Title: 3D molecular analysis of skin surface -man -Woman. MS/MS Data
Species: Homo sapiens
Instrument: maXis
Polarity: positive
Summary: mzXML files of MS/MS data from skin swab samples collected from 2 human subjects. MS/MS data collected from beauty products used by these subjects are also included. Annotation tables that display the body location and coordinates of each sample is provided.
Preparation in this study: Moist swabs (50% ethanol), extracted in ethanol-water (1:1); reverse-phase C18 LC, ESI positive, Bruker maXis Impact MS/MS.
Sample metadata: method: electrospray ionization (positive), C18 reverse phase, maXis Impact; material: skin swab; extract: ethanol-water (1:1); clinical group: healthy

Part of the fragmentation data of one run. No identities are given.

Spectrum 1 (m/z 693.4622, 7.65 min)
(142.940, 8)
(177.108, 7)
(227.056, 7)
(239.088, 7)
(243.120, 12)
(263.124, 7)
(281.087, 7)
(291.259, 7)
(335.179, 7)
(352.405, 7)
(365.139, 7)
(367.276, 6)
(395.249, 10)
(397.226, 7)
(423.192, 7)
(507.532, 6)
(527.375, 7)
(559.851, 7)
(571.411, 29)
(571.496, 6)
(572.405, 20)
(572.453, 12)
(573.423, 7)
(611.405, 6)
(617.489, 8)
(634.450, 6)
(661.304, 7)
(669.998, 6)
(677.445, 6)
(689.425, 7)
(690.066, 6)
(690.773, 8)
(691.111, 7)
(691.362, 100)
(691.469, 7)
(691.481, 8)

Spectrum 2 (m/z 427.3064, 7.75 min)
(162.053, 19)
(168.082, 21)
(226.958, 29)
(249.060, 20)
(260.859, 16)
(263.250, 13)
(280.297, 4)
(284.119, 10)
(285.957, 18)
(288.920, 15)
(305.926, 16)
(311.290, 20)
(339.324, 7)
(340.321, 17)
(384.182, 20)
(397.849, 17)
(409.373, 11)
(411.284, 12)
(412.310, 8)
(413.333, 19)
(415.752, 15)
(421.143, 13)
(421.850, 8)
(423.683, 17)
(425.155, 18)
(425.221, 11)
(425.289, 100)
(425.451, 4)

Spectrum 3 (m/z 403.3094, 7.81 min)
(107.003, 4)
(109.095, 8)
(116.976, 7)
(129.091, 7)
(143.087, 6)
(171.137, 100)
(171.173, 6)
(171.201, 5)
(171.934, 4)
(172.138, 26)
(174.143, 6)
(177.127, 5)
(263.189, 5)
(277.207, 7)
(283.258, 8)
(284.270, 5)
(358.292, 5)
(359.189, 3)
(383.421, 6)
(385.352, 4)
(401.279, 6)
(401.403, 7)

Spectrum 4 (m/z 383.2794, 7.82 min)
(109.033, 14)
(159.122, 13)
(185.916, 5)
(199.236, 10)
(226.226, 21)
(230.183, 14)
(248.297, 12)
(249.918, 13)
(270.838, 13)
(272.160, 21)
(275.714, 11)
(276.707, 6)
(289.201, 11)
(317.895, 11)
(321.233, 14)
(346.319, 17)
(367.347, 11)
(368.381, 12)
(376.198, 19)
(380.410, 7)
(381.206, 13)
(381.257, 14)
(381.292, 14)
(381.346, 10)
(383.274, 100)

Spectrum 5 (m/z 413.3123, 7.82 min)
(122.101, 73)
(187.153, 40)
(231.829, 73)
(245.146, 100)
(245.782, 51)
(246.194, 35)
(259.258, 65)
(273.254, 73)
(277.833, 38)
(282.170, 58)
(283.264, 80)
(287.275, 76)
(301.221, 78)
(312.739, 31)
(341.233, 33)
(345.308, 55)
(349.255, 64)
(370.223, 45)
(371.373, 84)
(376.337, 89)
(388.787, 80)
(394.415, 56)
(395.400, 47)
(400.056, 75)
(411.180, 67)
(411.256, 69)
(411.290, 65)
(411.336, 67)

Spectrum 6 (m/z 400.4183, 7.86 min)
(109.097, 62)
(171.133, 38)
(204.072, 37)
(250.129, 45)
(253.198, 30)
(266.106, 43)
(283.257, 36)
(310.304, 55)
(339.250, 44)
(349.098, 67)
(352.274, 27)
(352.393, 10)
(357.196, 60)
(363.703, 69)
(364.379, 39)
(381.054, 43)
(381.241, 43)
(382.402, 100)
(382.431, 44)
(383.416, 55)
(385.403, 39)
(396.845, 23)
(398.234, 29)

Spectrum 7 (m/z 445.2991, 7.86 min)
(121.100, 22)
(226.948, 21)
(254.253, 26)
(256.228, 4)
(277.213, 30)
(280.897, 27)
(308.889, 15)
(309.260, 27)
(311.292, 49)
(313.203, 18)
(351.008, 4)
(367.279, 18)
(368.280, 26)
(398.846, 30)
(405.143, 14)
(411.365, 17)
(425.323, 23)
(425.381, 28)
(428.383, 15)
(443.212, 24)
(443.305, 25)
(443.334, 27)
(445.295, 100)

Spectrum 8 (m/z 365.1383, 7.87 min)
(122.162, 5)
(184.889, 5)
(191.172, 6)
(209.081, 6)
(222.936, 5)
(243.085, 6)
(243.098, 3)
(243.109, 5)
(320.109, 5)
(320.850, 6)
(323.262, 3)
(326.203, 6)
(352.195, 6)
(363.270, 5)
(365.136, 100)

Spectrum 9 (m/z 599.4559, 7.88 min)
(99.043, 15)
(132.985, 23)
(135.119, 22)
(179.922, 20)
(184.887, 26)
(205.100, 20)
(213.144, 21)
(226.956, 26)
(255.229, 21)
(267.195, 15)
(269.196, 22)
(276.154, 27)
(292.214, 15)
(302.694, 28)
(327.095, 16)
(327.218, 18)
(347.245, 18)
(368.284, 16)
(411.329, 16)
(454.378, 17)
(469.845, 16)
(475.309, 22)
(485.355, 19)
(487.357, 16)
(527.398, 19)
(531.250, 19)
(533.385, 16)
(540.936, 14)
(580.448, 18)
(580.525, 18)
(583.372, 15)
(596.580, 23)
(597.358, 16)
(597.392, 21)
(597.558, 16)
(599.449, 100)

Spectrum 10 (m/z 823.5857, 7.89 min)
(158.956, 42)
(339.249, 33)
(367.280, 75)
(387.250, 37)
(419.238, 44)
(420.348, 26)
(437.162, 28)
(453.377, 27)
(466.718, 31)
(475.292, 45)
(481.369, 30)
(485.254, 33)
(493.347, 36)
(496.246, 26)
(496.335, 41)
(565.470, 38)
(653.425, 36)
(689.201, 26)
(704.485, 30)
(736.868, 32)
(738.452, 43)
(739.442, 41)
(745.538, 27)
(758.452, 34)
(758.507, 36)
(760.992, 34)
(761.953, 35)
(773.496, 30)
(803.530, 47)
(807.569, 33)
(808.944, 35)
(819.542, 31)
(821.457, 27)
(821.600, 41)
(821.891, 29)
(823.576, 100)

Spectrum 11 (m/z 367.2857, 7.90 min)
(137.165, 6)
(195.206, 7)
(199.012, 10)
(202.109, 10)
(252.879, 10)
(272.791, 9)
(301.207, 11)
(324.323, 9)
(327.225, 6)
(351.341, 5)
(355.378, 4)
(355.727, 4)
(357.347, 3)
(365.136, 100)
(365.284, 12)
(365.323, 4)
(365.669, 2)
(365.772, 3)
(367.284, 47)

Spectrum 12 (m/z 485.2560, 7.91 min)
(113.125, 50)
(123.124, 74)
(142.935, 58)
(143.889, 49)
(190.155, 64)
(227.128, 61)
(236.125, 96)
(247.044, 83)
(299.264, 39)
(324.376, 100)
(371.270, 38)
(379.212, 52)
(381.312, 64)
(390.013, 44)
(399.289, 50)
(406.379, 30)
(427.330, 44)
(441.229, 71)
(465.386, 64)
(465.794, 45)
(469.358, 41)
(469.936, 38)
(477.987, 42)
(483.339, 73)
(483.402, 67)

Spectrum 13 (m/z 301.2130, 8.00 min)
(83.043, 16)
(99.916, 12)
(117.088, 15)
(119.946, 16)
(122.030, 13)
(123.110, 4)
(125.097, 16)
(145.183, 9)
(146.071, 9)
(154.130, 28)
(169.157, 17)
(182.158, 16)
(186.095, 12)
(191.070, 9)
(221.224, 18)
(229.214, 15)
(235.134, 15)
(238.223, 12)
(240.237, 14)
(245.236, 16)
(254.780, 13)
(256.005, 14)
(257.247, 12)
(258.249, 94)
(259.248, 18)
(263.146, 13)
(276.253, 12)
(293.034, 4)
(301.211, 100)

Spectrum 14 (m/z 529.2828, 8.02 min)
(142.947, 50)
(166.101, 72)
(175.150, 59)
(189.157, 70)
(195.069, 100)
(198.817, 54)
(207.951, 87)
(213.138, 85)
(270.867, 54)
(273.774, 59)
(303.258, 63)
(329.207, 63)
(334.719, 78)
(349.254, 70)
(361.269, 41)
(383.303, 39)
(405.499, 54)
(425.335, 48)
(446.372, 69)
(450.431, 96)
(453.340, 46)
(454.326, 54)
(463.111, 57)
(464.796, 65)
(467.245, 48)
(469.080, 80)
(485.656, 54)
(487.267, 65)
(487.360, 72)
(489.207, 65)
(499.536, 89)
(509.299, 43)
(517.054, 57)
(527.339, 69)
(527.374, 43)
(527.461, 44)

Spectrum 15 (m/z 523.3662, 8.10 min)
(78.876, 33)
(124.148, 39)
(145.867, 31)
(179.924, 27)
(183.110, 51)
(195.138, 38)
(265.253, 28)
(267.122, 42)
(294.198, 43)
(304.122, 46)
(313.260, 33)
(320.869, 49)
(387.238, 30)
(422.451, 21)
(425.330, 32)
(430.739, 22)
(463.352, 18)
(463.956, 24)
(467.336, 33)
(488.152, 32)
(490.098, 26)
(497.954, 29)
(508.339, 30)
(516.254, 27)
(518.545, 19)
(519.843, 68)
(520.348, 41)
(521.263, 28)
(521.347, 100)
(521.378, 54)

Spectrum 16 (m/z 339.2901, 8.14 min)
(79.999, 10)
(136.018, 20)
(151.020, 15)
(177.193, 22)
(198.254, 17)
(226.217, 19)
(229.290, 18)
(230.111, 19)
(255.255, 16)
(269.255, 20)
(271.159, 18)
(281.031, 15)
(287.275, 17)
(298.113, 14)
(299.110, 18)
(305.958, 17)
(306.352, 19)
(309.253, 21)
(319.669, 27)
(325.294, 18)
(337.106, 100)
(337.256, 17)

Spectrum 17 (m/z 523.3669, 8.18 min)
(143.092, 31)
(161.207, 23)
(167.111, 37)
(169.924, 30)
(225.110, 26)
(227.124, 26)
(245.139, 28)
(255.225, 34)
(267.738, 27)
(283.116, 22)
(290.189, 19)
(311.908, 25)
(322.321, 23)
(341.152, 36)
(343.180, 31)
(347.797, 34)
(360.891, 20)
(363.338, 29)
(381.292, 47)
(392.180, 22)
(402.004, 19)
(423.371, 21)
(426.325, 43)
(448.313, 20)
(455.357, 26)
(485.200, 29)
(490.295, 20)
(491.106, 24)
(496.773, 22)
(504.973, 24)
(506.361, 20)
(509.074, 20)
(509.393, 21)
(517.167, 21)
(520.392, 25)
(521.345, 100)

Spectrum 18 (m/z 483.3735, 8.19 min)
(81.897, 10)
(91.056, 14)
(95.088, 7)
(97.098, 10)
(139.148, 13)
(150.007, 12)
(165.988, 8)
(171.105, 12)
(183.212, 9)
(189.116, 15)
(212.023, 11)
(227.128, 12)
(239.248, 12)
(241.213, 8)
(241.234, 9)
(267.171, 4)
(312.896, 10)
(316.958, 11)
(323.225, 12)
(330.172, 10)
(352.991, 11)
(375.194, 14)
(438.322, 7)
(439.214, 8)
(444.272, 6)
(445.288, 8)
(445.779, 11)
(452.296, 8)
(452.791, 10)
(480.522, 6)
(481.263, 7)
(481.293, 10)
(481.363, 12)
(481.419, 10)
(483.368, 100)

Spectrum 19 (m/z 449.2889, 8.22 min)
(113.053, 12)
(126.956, 8)
(154.981, 9)
(176.037, 6)
(226.939, 2)
(237.251, 7)
(242.928, 11)
(243.118, 13)
(280.330, 11)
(280.797, 8)
(300.961, 8)
(317.228, 10)
(335.189, 10)
(368.142, 6)
(370.391, 2)
(381.294, 100)
(382.304, 30)
(383.253, 4)
(383.301, 8)
(384.305, 14)
(403.266, 14)
(410.348, 5)
(411.360, 12)
(413.333, 11)
(429.356, 10)
(431.342, 6)
(445.830, 13)
(446.377, 9)
(446.730, 3)
(446.940, 6)
(447.210, 10)
(447.315, 29)
(447.370, 6)

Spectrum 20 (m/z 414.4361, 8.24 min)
(123.119, 29)
(145.065, 21)
(145.101, 30)
(148.104, 23)
(163.849, 30)
(173.115, 22)
(223.135, 24)
(225.101, 27)
(229.190, 19)
(263.017, 10)
(275.258, 24)
(279.757, 18)
(283.247, 23)
(299.895, 20)
(311.683, 31)
(324.343, 20)
(347.289, 23)
(357.252, 25)
(366.409, 27)
(367.420, 29)
(371.314, 22)
(378.428, 32)
(382.119, 29)
(394.394, 10)
(396.419, 100)
(397.416, 40)
(400.047, 15)
(405.147, 19)

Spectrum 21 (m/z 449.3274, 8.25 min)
(144.067, 19)
(168.007, 15)
(174.934, 15)
(226.944, 31)
(259.017, 20)
(260.020, 22)
(297.144, 30)
(297.243, 20)
(331.298, 17)
(332.023, 13)
(353.047, 22)
(381.296, 41)
(382.286, 10)
(382.296, 10)
(382.307, 15)
(383.307, 16)
(391.892, 17)
(429.355, 12)
(430.383, 13)
(433.261, 17)
(447.251, 14)
(447.302, 18)
(447.351, 21)
(449.326, 100)

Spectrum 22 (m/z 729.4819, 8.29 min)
(158.959, 8)
(184.073, 10)
(187.838, 8)
(252.875, 7)
(293.874, 6)
(324.803, 8)
(365.148, 8)
(504.904, 6)
(530.878, 7)
(557.397, 6)
(567.351, 6)
(573.173, 6)
(579.720, 6)
(641.711, 9)
(654.326, 7)
(659.290, 7)
(659.602, 6)
(661.416, 8)
(661.487, 100)
(661.643, 9)
(662.401, 5)
(662.487, 34)
(662.814, 9)
(663.344, 7)
(663.487, 14)
(664.477, 8)
(667.898, 6)
(683.440, 10)
(684.476, 9)
(685.158, 5)
(693.430, 8)
(725.674, 7)
(726.483, 6)
(727.433, 8)
(727.669, 6)
(729.476, 12)

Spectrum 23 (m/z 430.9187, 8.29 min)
(119.083, 60)
(133.100, 69)
(151.104, 47)
(158.977, 37)
(184.173, 51)
(184.887, 28)
(187.151, 61)
(226.950, 44)
(227.173, 63)
(227.951, 78)
(255.217, 64)
(268.003, 37)
(269.968, 74)
(270.040, 58)
(270.246, 64)
(294.950, 29)
(303.273, 49)
(310.283, 68)
(311.296, 100)
(312.310, 36)
(349.225, 60)
(362.930, 79)
(363.950, 54)
(373.840, 72)
(388.838, 36)
(390.284, 54)
(395.387, 35)
(409.257, 44)
(413.369, 89)
(414.380, 50)
(415.250, 24)
(426.512, 31)
(428.338, 53)
(428.405, 44)
(429.163, 31)
(429.295, 67)

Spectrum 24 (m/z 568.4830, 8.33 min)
(131.070, 18)
(133.082, 16)
(177.107, 14)
(183.895, 20)
(184.889, 22)
(187.142, 17)
(221.143, 17)
(225.260, 17)
(226.947, 34)
(252.726, 18)
(298.233, 14)
(298.260, 18)
(309.193, 15)
(309.274, 17)
(310.192, 14)
(313.323, 18)
(314.328, 17)
(327.212, 38)
(328.216, 15)
(335.981, 18)
(357.337, 17)
(362.927, 26)
(426.363, 17)
(431.090, 15)
(444.944, 16)
(463.301, 26)
(482.990, 18)
(490.331, 14)
(519.284, 18)
(545.407, 17)
(551.369, 14)
(551.453, 100)
(552.454, 61)
(554.447, 17)
(565.362, 18)
(566.577, 14)

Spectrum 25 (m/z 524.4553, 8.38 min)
(133.084, 36)
(133.985, 16)
(184.884, 20)
(195.124, 16)
(239.146, 13)
(258.905, 19)
(265.165, 23)
(266.184, 18)
(270.275, 18)
(270.320, 14)
(283.174, 51)
(284.191, 20)
(313.300, 39)
(320.842, 17)
(357.334, 25)
(365.135, 23)
(388.867, 23)
(390.074, 15)
(406.338, 13)
(411.397, 21)
(419.364, 15)
(441.031, 17)
(458.314, 17)
(458.489, 16)
(460.058, 13)
(467.151, 12)
(490.304, 14)
(507.418, 100)
(507.742, 21)
(508.422, 42)
(509.440, 20)
(511.507, 14)
(522.368, 16)
(522.386, 19)
(522.600, 12)
(524.456, 23)

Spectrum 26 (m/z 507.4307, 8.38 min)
(80.870, 25)
(111.117, 34)
(133.084, 100)
(149.824, 38)
(158.954, 21)
(175.143, 32)
(177.108, 68)
(177.126, 47)
(179.111, 24)
(195.122, 34)
(208.006, 31)
(221.141, 36)
(226.948, 21)
(283.172, 36)
(313.312, 28)
(322.857, 34)
(353.309, 39)
(357.330, 30)
(363.247, 28)
(369.851, 22)
(385.196, 28)
(419.368, 26)
(420.371, 37)
(421.269, 24)
(437.248, 31)
(440.814, 29)
(441.362, 34)
(442.354, 25)
(444.411, 35)
(449.785, 26)
(451.361, 38)
(467.370, 31)
(474.345, 25)
(505.316, 29)
(505.360, 47)
(505.401, 27)

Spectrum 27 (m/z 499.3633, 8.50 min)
(191.122, 17)
(215.083, 34)
(226.870, 46)
(226.953, 100)
(294.931, 37)
(294.945, 32)
(294.954, 34)
(321.728, 19)
(325.233, 31)
(328.240, 36)
(331.226, 35)
(353.294, 34)
(362.929, 31)
(430.895, 23)
(451.361, 21)
(459.334, 65)
(460.319, 27)
(465.364, 34)
(479.960, 86)
(480.306, 71)
(480.658, 42)
(495.838, 54)
(496.319, 35)
(496.662, 36)
(496.702, 40)
(496.840, 41)
(496.968, 35)
(497.369, 63)

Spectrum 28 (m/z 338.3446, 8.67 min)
(100.070, 11)
(110.100, 23)
(129.041, 14)
(134.103, 19)
(137.130, 22)
(142.161, 15)
(153.016, 21)
(170.153, 28)
(191.175, 24)
(193.195, 16)
(206.196, 18)
(222.147, 25)
(222.821, 15)
(237.242, 19)
(251.235, 23)
(254.238, 23)
(268.260, 12)
(281.278, 14)
(303.280, 19)
(303.307, 28)
(303.675, 6)
(304.302, 50)
(321.313, 27)
(322.322, 21)
(338.341, 100)

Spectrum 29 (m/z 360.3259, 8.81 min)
(111.117, 14)
(149.997, 12)
(158.964, 20)
(226.952, 16)
(226.978, 13)
(258.310, 12)
(260.018, 13)
(342.312, 11)
(358.371, 14)
(360.322, 100)

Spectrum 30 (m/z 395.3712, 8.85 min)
(91.052, 34)
(105.067, 39)
(107.086, 43)
(109.101, 90)
(114.016, 42)
(119.085, 36)
(128.059, 49)
(130.076, 40)
(131.082, 38)
(133.095, 38)
(135.128, 37)
(142.084, 42)
(143.083, 58)
(144.089, 43)
(145.100, 100)
(147.116, 64)
(157.099, 48)
(158.099, 36)
(159.118, 40)
(179.188, 43)
(207.214, 34)
(213.152, 31)
(226.948, 39)
(241.189, 36)
(242.194, 32)
(255.213, 46)
(256.212, 32)
(261.250, 43)
(287.274, 44)
(289.280, 48)
(298.261, 37)
(328.308, 32)
(340.035, 55)
(347.145, 35)
(379.265, 32)
(393.298, 66)

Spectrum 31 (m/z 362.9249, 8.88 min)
(95.016, 8)
(158.960, 21)
(162.925, 21)
(226.950, 100)
(228.958, 16)
(229.126, 12)
(270.854, 8)
(294.948, 18)
(297.998, 10)
(301.171, 16)
(342.966, 12)
(345.370, 7)
(345.836, 5)
(345.895, 11)
(345.943, 9)
(346.321, 5)
(352.191, 22)
(356.383, 17)
(357.857, 12)
(358.863, 8)
(360.317, 20)
(360.891, 14)
(361.148, 15)
(361.197, 15)
(361.231, 18)
(361.328, 26)

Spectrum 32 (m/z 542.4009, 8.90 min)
(185.130, 94)
(200.956, 61)
(242.928, 50)
(243.166, 98)
(263.127, 53)
(272.205, 100)
(284.958, 68)
(330.350, 95)
(330.751, 74)
(335.131, 50)
(361.887, 58)
(404.915, 52)
(429.277, 52)
(430.916, 55)
(467.512, 58)
(474.935, 61)
(509.097, 48)
(513.291, 73)
(531.129, 45)
(539.466, 69)
(540.357, 84)
(540.412, 65)
(540.833, 76)

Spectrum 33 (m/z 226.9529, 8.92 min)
(107.082, 20)
(115.958, 22)
(143.891, 22)
(150.065, 24)
(158.960, 100)
(160.884, 21)
(160.970, 20)
(209.109, 27)
(211.135, 25)

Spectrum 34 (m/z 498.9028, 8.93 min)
(115.107, 14)
(151.986, 15)
(158.960, 15)
(195.102, 18)
(226.950, 100)
(227.014, 4)
(227.092, 3)
(228.952, 11)
(230.757, 8)
(261.110, 13)
(261.181, 6)
(294.929, 14)
(320.021, 7)
(320.861, 17)
(337.095, 10)
(362.918, 16)
(364.729, 12)
(419.242, 12)
(429.208, 13)
(455.260, 17)
(461.341, 10)
(479.362, 14)
(495.727, 4)
(496.299, 17)
(496.818, 16)
(497.182, 12)
(497.242, 8)
(497.363, 26)

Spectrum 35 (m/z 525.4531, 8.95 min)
(97.072, 25)
(139.104, 20)
(147.004, 21)
(158.959, 41)
(184.896, 37)
(222.069, 24)
(322.775, 23)
(338.126, 33)
(388.841, 28)
(389.827, 16)
(429.855, 30)
(430.421, 39)
(443.262, 33)
(483.327, 26)
(488.913, 29)
(493.399, 11)
(511.399, 22)
(522.609, 24)
(522.942, 46)
(523.351, 26)
(523.474, 31)
(523.602, 33)
(525.447, 100)

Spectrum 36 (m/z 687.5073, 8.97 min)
(109.097, 11)
(128.953, 15)
(222.150, 12)
(226.950, 13)
(241.037, 11)
(255.236, 12)
(279.109, 11)
(308.295, 15)
(337.099, 10)
(361.237, 14)
(371.181, 11)
(377.234, 9)
(545.418, 11)
(552.394, 14)
(563.347, 9)
(585.138, 12)
(610.314, 12)
(617.524, 10)
(621.423, 12)
(654.352, 14)
(661.259, 11)
(661.740, 15)
(667.127, 13)
(669.447, 14)
(672.783, 11)
(677.878, 10)
(683.971, 14)
(684.033, 12)
(684.491, 18)
(684.605, 10)
(685.386, 13)
(685.437, 11)
(685.504, 14)
(687.503, 100)

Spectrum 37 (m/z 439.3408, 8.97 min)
(114.983, 24)
(116.850, 17)
(176.188, 4)
(215.171, 30)
(242.213, 27)
(267.267, 29)
(306.908, 32)
(437.226, 50)
(437.279, 30)
(437.774, 25)
(439.337, 100)

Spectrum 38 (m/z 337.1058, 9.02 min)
(109.097, 15)
(128.111, 20)
(179.820, 18)
(186.071, 8)
(213.807, 12)
(221.221, 20)
(233.866, 15)
(264.190, 16)
(282.286, 24)
(301.870, 11)
(303.310, 15)
(321.343, 18)
(322.314, 16)
(335.186, 18)
(337.101, 100)

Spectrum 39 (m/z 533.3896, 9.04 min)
(136.027, 33)
(226.951, 37)
(249.144, 37)
(251.121, 43)
(260.913, 47)
(268.076, 33)
(270.313, 43)
(282.276, 30)
(327.047, 36)
(375.155, 29)
(392.873, 18)
(443.093, 50)
(463.355, 44)
(466.380, 48)
(469.340, 27)
(478.324, 22)
(493.349, 33)
(495.402, 36)
(497.256, 44)
(502.074, 29)
(528.018, 35)
(530.353, 32)
(530.779, 35)
(531.314, 29)
(531.353, 39)
(531.372, 100)
(531.382, 24)
(531.500, 35)
(531.862, 28)

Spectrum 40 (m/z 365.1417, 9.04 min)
(101.980, 5)
(110.105, 3)
(149.077, 15)
(151.042, 17)
(158.964, 40)
(166.892, 16)
(198.963, 9)
(226.948, 100)
(227.950, 11)
(244.099, 20)
(249.153, 14)
(268.229, 18)
(299.193, 20)
(320.276, 23)
(331.178, 28)
(363.190, 14)
(363.239, 18)
